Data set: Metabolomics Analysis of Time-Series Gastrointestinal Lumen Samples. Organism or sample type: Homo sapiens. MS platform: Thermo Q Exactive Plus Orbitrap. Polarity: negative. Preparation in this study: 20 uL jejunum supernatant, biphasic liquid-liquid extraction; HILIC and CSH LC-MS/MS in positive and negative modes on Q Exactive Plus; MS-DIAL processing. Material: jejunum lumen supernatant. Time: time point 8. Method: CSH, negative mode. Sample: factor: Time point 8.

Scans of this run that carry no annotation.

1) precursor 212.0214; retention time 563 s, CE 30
large (> 30 %): 92.0490 140.9998 146.0960 148.1116
medium (10–30 %): 136.0421 156.0107
small (≤ 10 %): 134.0262 212.0242

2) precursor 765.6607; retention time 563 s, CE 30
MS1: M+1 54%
large (> 30 %): 78.0073 264.3082 312.7969 737.8938

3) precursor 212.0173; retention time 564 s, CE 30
large (> 30 %): 141.0000 146.0960 148.1117
medium (10–30 %): 92.0490 136.0422 156.0110

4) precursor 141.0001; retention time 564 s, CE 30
large (> 30 %): 91.6074 99.8861 130.8539

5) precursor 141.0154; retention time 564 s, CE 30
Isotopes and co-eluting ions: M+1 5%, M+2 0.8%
large (> 30 %): 129.1128

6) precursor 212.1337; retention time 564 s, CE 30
large (> 30 %): 92.0490 141.0000 146.0960 148.1116
medium (10–30 %): 136.0424 156.0111
small (≤ 10 %): 212.1371

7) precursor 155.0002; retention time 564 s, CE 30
large (> 30 %): 72.9914
medium (10–30 %): 73.0278
small (≤ 10 %): 90.0663

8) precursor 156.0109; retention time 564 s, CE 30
large (> 30 %): 92.0490 156.0109
small (≤ 10 %): 78.9719 79.9794

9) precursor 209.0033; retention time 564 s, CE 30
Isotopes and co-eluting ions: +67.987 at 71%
large (> 30 %): 126.9997
medium (10–30 %): 141.0156
small (≤ 10 %): 76.9683 191.0550

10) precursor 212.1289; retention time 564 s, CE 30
large (> 30 %): 141.0000 146.0960 148.1117
medium (10–30 %): 92.0490 136.0423 156.0111
small (≤ 10 %): 134.0262

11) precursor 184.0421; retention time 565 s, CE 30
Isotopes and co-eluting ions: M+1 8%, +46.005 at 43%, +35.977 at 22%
large (> 30 %): 184.0421
medium (10–30 %): 166.0312
small (≤ 10 %): 76.9685 94.9789 182.0257

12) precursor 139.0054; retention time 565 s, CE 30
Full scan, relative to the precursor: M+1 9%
large (> 30 %): 96.9585 139.0055
